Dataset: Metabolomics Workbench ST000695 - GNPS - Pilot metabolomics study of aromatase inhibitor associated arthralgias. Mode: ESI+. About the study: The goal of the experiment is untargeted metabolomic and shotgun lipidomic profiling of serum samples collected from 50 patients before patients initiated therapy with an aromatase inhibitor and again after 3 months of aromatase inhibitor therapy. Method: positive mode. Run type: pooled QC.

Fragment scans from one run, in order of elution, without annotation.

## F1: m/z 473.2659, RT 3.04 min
strong (>30%): 473.2628
medium (5-30%): 59.0636 195.0366 279.0899
weak (<5%): 237.0872 412.9566 116.9705 438.3898 413.1416 455.3813 352.9603 293.1778 251.1425

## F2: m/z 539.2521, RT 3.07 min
strong (>30%): 539.2527 159.0802
medium (5-30%): 522.4219 483.2012 184.0717 175.0125 231.0765 107.0481 479.1952 131.0832
weak (<5%): 374.9553 119.0869 521.3671 282.0544

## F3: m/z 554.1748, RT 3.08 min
strong (>30%): 371.1002 355.0699
medium (5-30%): 223.0630 281.0511 266.9980 554.1760 207.0318 537.1434 297.0816 420.1881
weak (<5%): 341.0162 519.1369 285.0100 73.0480

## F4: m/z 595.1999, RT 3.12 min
strong (>30%): 560.4730 578.4753
medium (5-30%): 578.4920 59.0622 577.4753 478.3953 406.3757 554.2634 279.2351 524.4679 414.9559 578.3313 559.4887 280.2454

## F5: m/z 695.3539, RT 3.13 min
strong (>30%): 695.3517
medium (5-30%): 635.4526 633.4513 59.0629
weak (<5%): 580.5429 553.2361 195.0333 598.4834

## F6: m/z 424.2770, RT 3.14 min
strong (>30%): 407.3298 239.1476 237.1547 323.2248
medium (5-30%): 195.0322 266.1590 406.2362 89.0592 149.0176 389.3496 149.0314 133.0865 101.0612
weak (<5%): 222.1341

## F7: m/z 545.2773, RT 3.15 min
strong (>30%): 435.1712 545.2841 229.0052
medium (5-30%): 183.0416 379.1116 165.0291
weak (<5%): 144.9454 361.1023

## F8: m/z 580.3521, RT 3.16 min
strong (>30%): 195.0354 580.3542
medium (5-30%): 116.9690 535.3476

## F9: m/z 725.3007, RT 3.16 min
strong (>30%): 195.0362
medium (5-30%): 725.3058 116.9680
weak (<5%): 134.9729

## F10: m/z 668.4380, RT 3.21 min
strong (>30%): 608.5002 323.2266 668.4384 324.2283
medium (5-30%): 341.2385 384.2511 309.2120 310.2125 626.4848 342.2355 651.3206 651.2936 383.2513 607.4822

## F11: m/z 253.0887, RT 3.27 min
strong (>30%): 195.0354 116.9674 59.0633
medium (5-30%): 253.0881 134.9766
weak (<5%): 152.9890 114.9517 88.9383

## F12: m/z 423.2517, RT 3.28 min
strong (>30%): 341.1981
medium (5-30%): 382.2211 359.2071 158.9911 400.2374 170.9932 185.0127
weak (<5%): 156.9796 271.1251 255.0909 173.0043 167.0403 209.0787 201.0496

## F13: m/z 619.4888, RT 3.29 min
strong (>30%): 619.4901
medium (5-30%): 339.2509

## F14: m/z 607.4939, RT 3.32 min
strong (>30%): 323.2274 607.4973
medium (5-30%): 341.2416 367.2954 547.2458

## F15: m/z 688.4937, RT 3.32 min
strong (>30%): 688.4949
medium (5-30%): 177.0907 671.3835 647.4378
weak (<5%): 653.4509 647.4650 644.2837 327.0805 397.2425 671.4896 653.4762 503.2882

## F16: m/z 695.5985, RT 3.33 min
strong (>30%): 351.3086 695.6034
medium (5-30%): 411.0451 217.0176 350.3070 59.0634 580.5425
weak (<5%): 635.4806 635.4523 635.4160 355.2168 351.1878 351.2552

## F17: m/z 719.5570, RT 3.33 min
strong (>30%): 719.5616
medium (5-30%): 702.4881 683.5203

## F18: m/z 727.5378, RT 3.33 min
strong (>30%): 667.5184
medium (5-30%): 607.4955 443.2718 323.2266 309.2091 383.2497 686.4955 727.5345
weak (<5%): 685.5128 341.2378 625.5042 327.2204 401.2623 442.9971

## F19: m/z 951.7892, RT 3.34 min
strong (>30%): 667.5183
medium (5-30%): 951.7859 607.4954 891.7664 323.2247
weak (<5%): 309.2097 383.2480

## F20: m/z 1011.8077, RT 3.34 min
strong (>30%): 667.5182 1011.8071
medium (5-30%): 727.5369 951.7825 309.2126
weak (<5%): 951.8135 951.7148 607.5008

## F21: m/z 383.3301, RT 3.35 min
strong (>30%): 383.3303 323.2258
medium (5-30%): 341.2350
weak (<5%): 163.1485 81.0701

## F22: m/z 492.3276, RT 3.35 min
strong (>30%): 475.3025 363.1724 307.1093 419.2321
medium (5-30%): 433.2725 419.2527 251.0433 457.3391
weak (<5%): 124.9953 411.0890 397.0790

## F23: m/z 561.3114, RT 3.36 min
strong (>30%): 217.0172
medium (5-30%): 561.3141 367.2830 501.2761
weak (<5%): 195.0368 367.2952 519.2831 501.3107

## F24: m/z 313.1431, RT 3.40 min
strong (>30%): 205.0895 91.0567 149.0249 313.1474
medium (5-30%): 118.0862 59.0622
weak (<5%): 65.0513 65.0410

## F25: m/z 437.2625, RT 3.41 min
strong (>30%): 256.9665 59.0632 195.0359 420.3622 316.9860
medium (5-30%): 149.0243 402.3076 377.1410 303.1248 377.0190 314.9844 298.8852 150.0291 317.0411

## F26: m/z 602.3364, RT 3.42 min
strong (>30%): 602.3299 217.0211 250.1815 362.3029 408.3122
medium (5-30%): 221.1721 482.2224 266.1744 567.4071 249.1751 561.4606 500.2396 482.1980 408.1844

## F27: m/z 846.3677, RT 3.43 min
strong (>30%): 829.3503 846.3785
medium (5-30%): 551.2335 279.1223 695.2755
weak (<5%): 119.0860 623.1908 695.2625 133.0696

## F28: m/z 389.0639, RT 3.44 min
strong (>30%): 195.0359 116.9685
medium (5-30%): 371.0551 389.0694
weak (<5%): 134.9780 329.0080

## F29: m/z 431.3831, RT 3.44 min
strong (>30%): 431.3808 237.0823 195.0367
medium (5-30%): 116.9678 228.1992 244.1917 134.9793 173.1386 244.2517
weak (<5%): 227.1683 211.1687 163.1514 414.2426 161.0334

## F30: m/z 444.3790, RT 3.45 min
strong (>30%): 444.3769 59.0627
medium (5-30%): 324.2277 323.2274 324.2523 384.2498 342.2352 427.3123
weak (<5%): 310.2097 402.2874 399.2615 250.1922 309.2042 347.3139

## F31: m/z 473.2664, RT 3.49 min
strong (>30%): 473.2678
medium (5-30%): 59.0630 195.0368 279.0988 237.0827
weak (<5%): 116.9669 201.0513 59.0704

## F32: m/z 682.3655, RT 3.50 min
strong (>30%): 682.3660 637.3395
medium (5-30%): 581.2776 665.3392
weak (<5%): 353.1862 531.2776 525.2015 59.0631 119.0863

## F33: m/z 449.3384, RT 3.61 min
strong (>30%): 449.3390 59.0627
medium (5-30%): 195.0351 279.2341 116.9625 431.4082
weak (<5%): 389.1915 368.3434 329.9845 153.1294 432.3350 431.0184 107.0821 407.0451

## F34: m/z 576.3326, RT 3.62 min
strong (>30%): 531.2743 576.3299
medium (5-30%): 119.0857 397.1996 133.0641 411.1774 263.1287
weak (<5%): 559.2953 243.0999 307.1181 235.1453

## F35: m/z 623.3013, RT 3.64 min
strong (>30%): 623.2997
medium (5-30%): 606.5093 560.4773 59.0621 614.9287 563.1678 588.5070 563.3102 280.2305
weak (<5%): 165.0885 563.2616 604.3789 195.0306

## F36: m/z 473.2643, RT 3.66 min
strong (>30%): 473.2616
medium (5-30%): 59.0622 195.0320 279.0891
weak (<5%): 279.1034 116.9744

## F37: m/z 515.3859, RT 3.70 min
strong (>30%): 515.3843
medium (5-30%): 59.0621 237.0818
weak (<5%): 100.1123 195.0323 416.2135 271.1504 455.2296 420.3944 394.9594 217.0194 354.3454 239.1510 181.1161

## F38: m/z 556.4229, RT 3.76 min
strong (>30%): 556.4229 177.0916
medium (5-30%): 371.2072 496.2413 195.0356 539.3457
weak (<5%): 267.0010 496.2314 373.0859 371.2430 133.0866 539.2757 494.2418 133.0648

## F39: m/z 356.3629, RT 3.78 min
strong (>30%): 59.0633 356.3644
medium (5-30%): 339.3366 298.3080
weak (<5%): 253.1481 338.3358 227.1248 109.0995 72.0884 321.1958

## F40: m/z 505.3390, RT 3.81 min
strong (>30%): 505.3396
medium (5-30%): 59.0640 496.8811
weak (<5%): 488.3251 195.0405 151.0768 133.0889

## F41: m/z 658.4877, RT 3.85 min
strong (>30%): 658.4877 177.0906
medium (5-30%): 459.2647
weak (<5%): 598.4185 133.0665 133.0856 641.3572

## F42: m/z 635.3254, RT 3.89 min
strong (>30%): 635.3202 579.2640
medium (5-30%): 467.1406 523.2030 219.1713
weak (<5%): 361.0979 163.1132 471.1811 617.4428 577.4161 59.0632 523.2263 271.2081 411.0794

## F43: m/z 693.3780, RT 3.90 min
strong (>30%): 693.3794
medium (5-30%): 573.2530
weak (<5%): 59.0619 358.3085

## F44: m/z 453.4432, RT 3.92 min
strong (>30%): 453.4425 436.3864 59.0630 239.1423
medium (5-30%): 418.3823 240.1546 393.1793 333.1323 289.0403 259.0893 436.2928 217.0169 259.0611 335.0495

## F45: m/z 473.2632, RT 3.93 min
strong (>30%): 473.2628
medium (5-30%): 195.0351 279.0967 59.0637 116.9675
weak (<5%): 388.2180 293.0020 412.9507 337.2618 134.9799 237.0801

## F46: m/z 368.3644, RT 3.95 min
strong (>30%): 351.2418 368.3666 59.0625 101.0599
medium (5-30%): 149.0164 333.2112 231.1665 333.2203 310.3130 203.1251 149.0331 307.9693 229.1539
weak (<5%): 333.2666

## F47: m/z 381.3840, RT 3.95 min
strong (>30%): 364.1827 195.0395 319.2986 172.9429 260.9474
medium (5-30%): 157.1037 149.0150 328.2436 81.0680 260.9657 59.0594

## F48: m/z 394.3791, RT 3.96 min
strong (>30%): 59.0625 394.3763
medium (5-30%): 195.1237 293.0058 377.3239 148.8896 232.9811 133.0872
weak (<5%): 150.0268 89.0599

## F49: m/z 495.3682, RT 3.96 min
strong (>30%): 495.3640
medium (5-30%): 374.9934 421.3226 413.2389 323.3488 379.3567 167.0638
weak (<5%): 399.3443 374.9304

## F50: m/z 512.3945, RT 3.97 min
strong (>30%): 512.3967 421.3698 495.3634
medium (5-30%): 379.3578 467.3748 449.3590 327.2016 177.0941 477.3687 477.3484 363.3250 431.3519 335.3293 459.3470

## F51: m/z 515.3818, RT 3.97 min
strong (>30%): 515.3759
medium (5-30%): 59.0622 237.0855 237.0735
weak (<5%): 101.1139 59.0719 411.1315

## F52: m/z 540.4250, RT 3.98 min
strong (>30%): 327.2008 191.1027 523.3056
medium (5-30%): 133.0816 195.0359 523.4218 165.0877 523.3998 89.0619 340.3361 283.0491 109.1052 101.0596 194.1263

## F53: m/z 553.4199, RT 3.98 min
strong (>30%): 553.4131
medium (5-30%): 59.0627 535.4808 489.4821 517.4686
weak (<5%): 536.3400 517.4413 473.3403 111.1204 195.0374 489.4525 283.1738

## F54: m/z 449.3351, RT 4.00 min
strong (>30%): 59.0640 449.3330
medium (5-30%): 195.0354 417.3436

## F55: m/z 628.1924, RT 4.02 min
strong (>30%): 371.1015 355.0703 628.1918
medium (5-30%): 445.1189 223.0635 281.0510 341.0172 266.9981 429.0878 297.0818 593.1628
weak (<5%): 207.0325 611.1723 241.0748

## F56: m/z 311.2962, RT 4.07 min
strong (>30%): 294.2063 221.1166 232.9818 294.1777 250.9953
medium (5-30%): 148.8919 293.0021 239.2413 195.0368 116.9664 276.1956 146.8711 276.2101 220.1328

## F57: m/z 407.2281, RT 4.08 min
strong (>30%): 136.9721 182.9784 164.9686 407.2228 295.1038
medium (5-30%): 108.9801 223.0675 390.2754 336.2556 286.9742 109.0999 116.9656 71.0857
weak (<5%): 208.0335

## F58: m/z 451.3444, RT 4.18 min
strong (>30%): 59.0629 451.3451
medium (5-30%): 60.0639 149.0263 434.2206 434.2018 434.1666
weak (<5%): 71.0889 433.3788

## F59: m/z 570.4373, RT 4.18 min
strong (>30%): 570.4396 177.0905
medium (5-30%): 371.2088 489.4619 553.4802 517.4636 535.4686
weak (<5%): 133.0641 371.2274 507.4854 133.0807 263.2349 177.1132 553.3210

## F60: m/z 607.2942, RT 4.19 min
strong (>30%): 413.2639 607.2983 217.0165
medium (5-30%): 489.2384
weak (<5%): 217.1027 217.1714
